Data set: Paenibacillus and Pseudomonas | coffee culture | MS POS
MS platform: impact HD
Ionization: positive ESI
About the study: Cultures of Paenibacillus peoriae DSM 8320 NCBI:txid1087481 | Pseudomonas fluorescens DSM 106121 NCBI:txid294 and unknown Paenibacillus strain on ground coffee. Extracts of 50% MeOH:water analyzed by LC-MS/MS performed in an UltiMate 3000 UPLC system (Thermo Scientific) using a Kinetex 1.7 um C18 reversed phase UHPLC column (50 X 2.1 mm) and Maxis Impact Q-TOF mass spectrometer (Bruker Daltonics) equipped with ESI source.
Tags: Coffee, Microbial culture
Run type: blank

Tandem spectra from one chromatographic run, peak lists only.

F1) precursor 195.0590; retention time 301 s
	83.0114:6.67
	110.0282:24.66
	123.0023:12.67
	138.0286:100.00
	139.0314:4.89
	195.0592:29.15

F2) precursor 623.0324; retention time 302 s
	331.9393:7.79
	351.9435:6.00
	353.9424:4.99
	393.9596:15.18
	395.9582:4.55
	413.9664:9.40
	415.9610:11.70
	455.9788:13.22
	475.9860:16.13
	477.9823:36.39
	540.0030:90.95
	541.0039:11.02
	558.0142:34.96
	623.0311:100.00

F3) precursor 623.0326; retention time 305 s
	331.9362:5.23
	351.9500:7.75
	393.9587:12.89
	413.9624:12.54
	415.9626:10.69
	455.9796:19.46
	475.9868:20.23
	477.9821:30.12
	478.9764:5.70
	540.0026:93.19
	541.0047:8.40
	558.0129:27.90
	623.0306:100.00

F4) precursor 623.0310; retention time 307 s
	195.0577:6.03
	331.9363:9.43
	351.9447:6.81
	393.9593:14.88
	413.9680:14.58
	415.9616:13.02
	455.9777:16.75
	457.9746:6.74
	475.9863:16.60
	477.9837:36.21
	540.0023:88.64
	541.0076:9.12
	558.0137:25.15
	623.0316:100.00

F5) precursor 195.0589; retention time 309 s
	83.0112:6.92
	110.0282:24.57
	123.0023:14.53
	138.0285:100.00
	139.0314:5.59
	195.0587:29.52

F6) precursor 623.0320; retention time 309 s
	195.0605:5.17
	331.9408:5.90
	351.9456:8.87
	393.9581:17.37
	413.9691:7.77
	415.9601:10.33
	455.9773:14.97
	457.9850:7.19
	475.9872:21.60
	477.9835:30.47
	540.0027:94.34
	541.0037:10.84
	558.0135:34.06
	623.0321:100.00

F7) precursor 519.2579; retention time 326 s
	134.9643:2.98
	160.9836:3.23
	195.0609:4.50
	517.3679:52.78
	519.2567:100.00

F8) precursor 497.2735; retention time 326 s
	134.9655:13.99
	160.9820:7.50
	186.9636:6.02
	195.0593:15.31
	196.0646:14.92
	221.0892:5.31
	441.2104:35.16
	442.2123:7.34
	497.2754:100.00

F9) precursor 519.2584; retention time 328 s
	517.3675:100.00
	519.2567:97.07

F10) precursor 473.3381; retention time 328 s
	160.9849:1.34
	195.0587:3.86
	251.0242:18.97
	252.0292:2.79
	305.1399:1.43
	307.0937:20.15
	308.0961:2.82
	363.1612:19.51
	364.1612:2.55
	419.2317:1.88
	471.2206:1.07
	473.3387:100.00

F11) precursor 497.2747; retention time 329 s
	104.9520:4.37
	124.9826:3.64
	134.9619:6.70
	195.0611:16.41
	441.2045:15.00
	497.2742:100.00

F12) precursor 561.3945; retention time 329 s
	120.9432:5.47
	128.9158:6.37
	134.9643:5.19
	160.9840:6.32
	195.0594:12.74
	228.9582:6.77
	305.2299:4.51
	337.0881:9.42
	519.2629:24.08
	520.2616:9.36
	559.5178:5.53
	561.3957:100.00

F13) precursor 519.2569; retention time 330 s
	128.9146:1.23
	134.9648:1.49
	186.9650:1.45
	195.0615:1.58
	517.3683:21.03
	519.2574:100.00

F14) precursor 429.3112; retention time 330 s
	104.9472:15.66
	120.9456:5.79
	128.9122:5.79
	186.9606:8.87
	195.0615:5.84
	211.0695:3.69
	262.9612:3.86
	427.1217:3.80
	429.3104:100.00

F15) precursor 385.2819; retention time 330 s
	104.9487:8.04
	128.9123:5.66
	134.9661:9.23
	195.0584:11.61
	196.0639:4.82
	222.9378:5.80
	309.1867:7.90
	385.2801:100.00

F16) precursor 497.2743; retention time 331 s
	128.9152:3.07
	134.9662:2.67
	195.0592:10.14
	385.1474:3.71
	441.2091:28.74
	442.2126:12.13
	497.2740:100.00

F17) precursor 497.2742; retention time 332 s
	128.9159:1.84
	134.9658:2.62
	186.9646:2.20
	195.0596:11.46
	385.1372:3.17
	441.2102:34.42
	442.2120:8.51
	497.2752:100.00

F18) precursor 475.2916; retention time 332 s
	104.9485:7.59
	251.0242:64.06
	252.0281:12.09
	307.0923:100.00
	308.0973:18.21
	309.1863:6.76
	363.1606:88.62
	364.1629:24.28
	419.2252:5.99
	473.3379:24.95

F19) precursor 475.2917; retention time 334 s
	104.9485:4.48
	195.0601:5.23
	251.0247:96.39
	252.0268:13.94
	307.0931:98.97
	308.0959:20.97
	309.1861:4.70
	363.1601:100.00
	364.1634:20.42
	419.2239:10.54
	473.3398:21.95

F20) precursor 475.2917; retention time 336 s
	134.9644:5.51
	148.9813:4.66
	195.0583:16.70
	228.9572:6.80
	251.0241:100.00
	252.0245:8.94
	307.0936:79.35
	308.0960:21.09
	309.1876:8.62
	363.1600:72.66
	364.1624:25.85
	419.2277:11.08
	473.3387:57.13

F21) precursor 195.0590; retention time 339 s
	83.0114:5.90
	110.0280:23.19
	123.0021:13.39
	138.0285:100.00
	139.0318:6.00
	195.0590:26.03

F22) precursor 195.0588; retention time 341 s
	83.0114:6.20
	110.0281:21.98
	123.0022:13.83
	138.0285:100.00
	139.0322:5.04
	195.0589:28.00

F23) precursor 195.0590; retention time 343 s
	83.0112:6.30
	110.0283:24.13
	123.0026:13.21
	138.0287:100.00
	139.0313:5.16
	195.0590:28.15

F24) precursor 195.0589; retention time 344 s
	83.0110:6.50
	110.0283:23.11
	123.0020:14.42
	138.0286:100.00
	139.0316:5.37
	195.0591:28.76

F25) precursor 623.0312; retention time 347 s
	351.9495:9.94
	393.9599:14.09
	395.9543:6.32
	413.9680:12.73
	415.9626:13.95
	455.9784:13.76
	475.9847:17.19
	477.9830:39.94
	540.0026:81.67
	541.0072:6.76
	558.0150:30.86
	619.4406:15.27
	620.4450:12.50
	623.0335:100.00

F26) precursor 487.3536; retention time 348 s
	104.9493:2.90
	156.9539:3.45
	160.9835:5.97
	162.9642:2.72
	194.0513:3.45
	195.0597:16.82
	379.1530:2.37
	485.1036:4.61
	485.3332:2.55
	487.3557:100.00

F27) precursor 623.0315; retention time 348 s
	331.9353:4.92
	351.9457:5.65
	393.9618:13.00
	413.9703:11.80
	415.9608:10.75
	455.9798:17.04
	475.9884:19.52
	477.9829:31.95
	540.0032:80.99
	541.0018:9.38
	558.0139:32.66
	619.4396:4.62
	620.4518:7.22
	623.0324:100.00

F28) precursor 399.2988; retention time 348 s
	104.9492:4.60
	134.9669:14.42
	175.0035:5.04
	195.0596:16.05
	399.2964:100.00

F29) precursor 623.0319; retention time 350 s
	195.0575:8.20
	289.9250:8.64
	331.9392:10.50
	353.9417:6.86
	393.9582:16.24
	413.9670:10.30
	415.9668:9.44
	455.9782:14.31
	475.9857:17.90
	477.9813:28.53
	478.9818:6.48
	540.0023:87.31
	558.0154:27.98
	623.0322:100.00

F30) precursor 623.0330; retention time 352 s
	331.9382:7.76
	393.9575:14.42
	395.9572:6.30
	413.9680:13.64
	414.9487:4.99
	415.9630:14.99
	455.9822:19.79
	457.9732:5.25
	475.9914:17.23
	477.9834:31.75
	540.0025:100.00
	541.0066:12.53
	558.0115:34.57
	623.0326:92.59

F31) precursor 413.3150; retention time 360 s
	107.9259:3.62
	134.9657:7.19
	160.9837:4.15
	184.8566:11.13
	195.0583:7.19
	413.3149:100.00

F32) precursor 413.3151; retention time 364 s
	104.9490:10.55
	134.9641:6.09
	184.8582:18.32
	186.9623:8.11
	195.0597:6.29
	217.0680:4.53
	413.3124:100.00

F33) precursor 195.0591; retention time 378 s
	83.0116:6.20
	110.0280:24.63
	123.0025:13.81
	138.0285:100.00
	139.0317:5.06
	195.0586:28.86

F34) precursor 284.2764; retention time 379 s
	88.0279:4.83
	97.0548:6.14
	102.0484:6.02
	111.0732:5.28
	120.9457:9.32
	226.1902:4.83
	282.2634:10.06
	284.2759:100.00

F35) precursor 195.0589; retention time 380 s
	83.0110:6.43
	108.9960:4.05
	110.0282:23.17
	123.0024:14.09
	138.0286:100.00
	139.0314:5.13
	195.0591:28.08

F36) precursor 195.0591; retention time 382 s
	83.0111:5.42
	110.0283:22.35
	123.0024:14.38
	138.0286:100.00
	139.0320:5.95
	195.0588:28.25

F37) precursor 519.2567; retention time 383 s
	104.9481:3.97
	160.9839:2.89
	162.9600:3.78
	184.8576:17.37
	186.9652:5.20
	195.0584:8.62
	237.0833:2.69
	337.0886:3.85
	479.2700:4.12
	517.3765:3.39
	519.2566:100.00

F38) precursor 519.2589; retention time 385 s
	104.9478:6.24
	128.9149:3.30
	134.9670:2.83
	184.8576:20.14
	186.9638:6.24
	195.0617:8.09
	196.0644:4.12
	346.7687:3.34
	479.2634:6.75
	480.2620:2.79
	517.4288:3.85
	519.2559:100.00

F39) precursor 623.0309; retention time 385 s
	125.9502:6.83
	184.8588:14.12
	195.0602:8.47
	331.9387:9.02
	346.7762:8.12
	351.9394:7.02
	393.9591:19.22
	415.9610:7.81
	455.9783:12.56
	475.9852:22.67
	477.9850:25.42
	540.0031:80.08
	558.0155:30.17
	623.0329:100.00

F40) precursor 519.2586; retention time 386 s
	134.9640:2.79
	175.0065:2.56
	182.8661:3.26
	184.8583:15.87
	185.8575:2.56
	186.9655:9.11
	195.0609:6.90
	266.8662:3.65
	346.7815:3.92
	479.2631:4.62
	517.3658:2.71
	519.2572:100.00

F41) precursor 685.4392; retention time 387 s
	128.9119:3.80
	184.8596:13.48
	195.0616:7.71
	266.8694:5.16
	284.7932:5.87
	346.7711:11.24
	347.7740:4.67
	519.2603:22.81
	520.2648:5.38
	685.4384:100.00

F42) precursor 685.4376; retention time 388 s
	134.9649:4.96
	160.9872:3.27
	184.8557:7.80
	195.0587:6.35
	288.0616:4.28
	446.7062:3.85
	447.7027:3.56
	519.2557:11.07
	520.2648:7.95
	685.4350:100.00

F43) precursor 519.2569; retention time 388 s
	104.9477:3.27
	120.9450:3.43
	134.9657:5.97
	160.9852:4.35
	182.8641:3.89
	184.8582:20.19
	195.0572:11.36
	300.7946:2.77
	519.2568:100.00

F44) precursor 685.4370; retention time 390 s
	120.9489:4.43
	184.8581:14.01
	195.0590:3.49
	242.8248:3.24
	284.7923:6.18
	322.9061:2.98
	346.7728:9.37
	519.2587:15.08
	520.2688:3.32
	545.5168:2.94
	683.4839:2.94
	685.4390:100.00

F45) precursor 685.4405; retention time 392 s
	134.9672:2.84
	160.0039:3.26
	184.8591:5.91
	195.0626:4.97
	284.7940:6.71
	346.7758:5.10
	446.7095:3.00
	519.2574:14.82
	520.2668:3.68
	601.2544:2.26
	685.4401:100.00

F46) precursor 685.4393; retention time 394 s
	184.8578:6.14
	195.0580:2.54
	283.0895:1.36
	323.1413:1.57
	346.7752:1.81
	429.3159:1.32
	447.7101:1.30
	519.2588:8.93
	520.2520:1.88
	521.2570:2.06
	683.4547:1.46
	683.5410:1.71
	685.4385:100.00

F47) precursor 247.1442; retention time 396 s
	80.8976:4.95
	107.0152:7.03
	124.0474:100.00
	148.0500:17.50
	162.9620:5.81
	165.0791:13.20
	184.8572:17.79

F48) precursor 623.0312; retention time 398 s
	184.8614:15.73
	291.9178:6.03
	393.9571:12.97
	413.9676:9.46
	415.9601:10.52
	455.9806:13.02
	475.9873:20.54
	477.9818:21.03
	540.0029:77.13
	541.0031:11.53
	558.0119:19.68
	620.4119:20.21
	620.9172:6.46
	623.0356:100.00

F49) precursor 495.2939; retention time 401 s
	160.9830:2.25
	182.8640:2.31
	184.8586:11.70
	185.8548:3.34
	195.0567:6.98
	268.9789:2.51
	329.2312:2.91
	385.1819:2.35
	413.2590:8.50
	493.3773:2.74
	495.2954:100.00

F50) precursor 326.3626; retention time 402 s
	80.8986:3.39
	104.9494:7.78
	160.9849:7.26
	184.8590:64.45
	185.8613:4.53
	186.1921:33.89
	187.1922:4.44
	195.0631:3.67
	326.3640:100.00

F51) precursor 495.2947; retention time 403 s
	104.9488:1.42
	138.0306:1.72
	160.9842:2.11
	184.8589:14.21
	185.8599:1.40
	195.0567:3.59
	237.0989:1.35
	242.8317:1.15
	266.8651:1.99
	308.0967:1.13
	413.2552:4.48
	495.2953:100.00

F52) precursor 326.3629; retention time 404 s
	104.9495:4.68
	120.9480:2.56
	160.9840:10.30
	162.8776:2.56
	182.8640:5.23
	184.8574:55.18
	186.1911:19.04
	202.8691:2.94
	326.3624:100.00

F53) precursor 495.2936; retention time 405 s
	120.9475:5.59
	134.9630:5.15
	184.8607:53.66
	185.8588:6.54
	186.9668:5.29
	195.0587:18.46
	221.0939:6.10
	266.8711:6.47
	301.1217:6.40
	413.2547:8.83
	495.2955:100.00

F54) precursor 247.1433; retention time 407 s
	104.9476:6.03
	124.0473:100.00
	125.0513:10.10
	138.9449:6.03
	148.0511:17.07
	163.8726:5.40
	165.0754:7.05
	184.8598:26.07

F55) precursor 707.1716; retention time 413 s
	160.9824:5.41
	184.8571:12.90
	266.8704:4.02
	284.7938:5.13
	285.7975:4.76
	346.7737:9.30
	366.8044:4.99
	439.1944:4.02
	495.2682:8.46
	551.3220:15.26
	607.3940:9.52
	608.3893:5.41
	663.4640:10.27
	707.1730:100.00

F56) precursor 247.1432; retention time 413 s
	80.8980:6.59
	104.9478:6.02
	107.0167:13.50
	124.0471:100.00
	125.0481:8.54
	148.0520:14.39
	165.0832:5.53
	184.8593:30.64

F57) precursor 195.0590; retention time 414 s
	83.0110:5.44
	110.0283:22.89
	123.0024:12.78
	138.0288:100.00
	139.0316:6.28
	195.0588:26.73

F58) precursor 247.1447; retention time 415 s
	65.9791:5.57
	80.8992:5.80
	104.9476:5.12
	107.0172:8.73
	107.9236:5.87
	124.0468:100.00
	148.0517:30.05
	165.0847:6.17
	184.8587:13.55

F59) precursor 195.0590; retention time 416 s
	83.0113:4.99
	110.0285:25.88
	123.0023:13.87
	138.0286:100.00
	139.0311:6.26
	195.0590:27.95

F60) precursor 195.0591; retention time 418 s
	83.0110:5.77
	110.0280:23.61
	123.0019:15.81
	138.0286:100.00
	195.0589:28.22
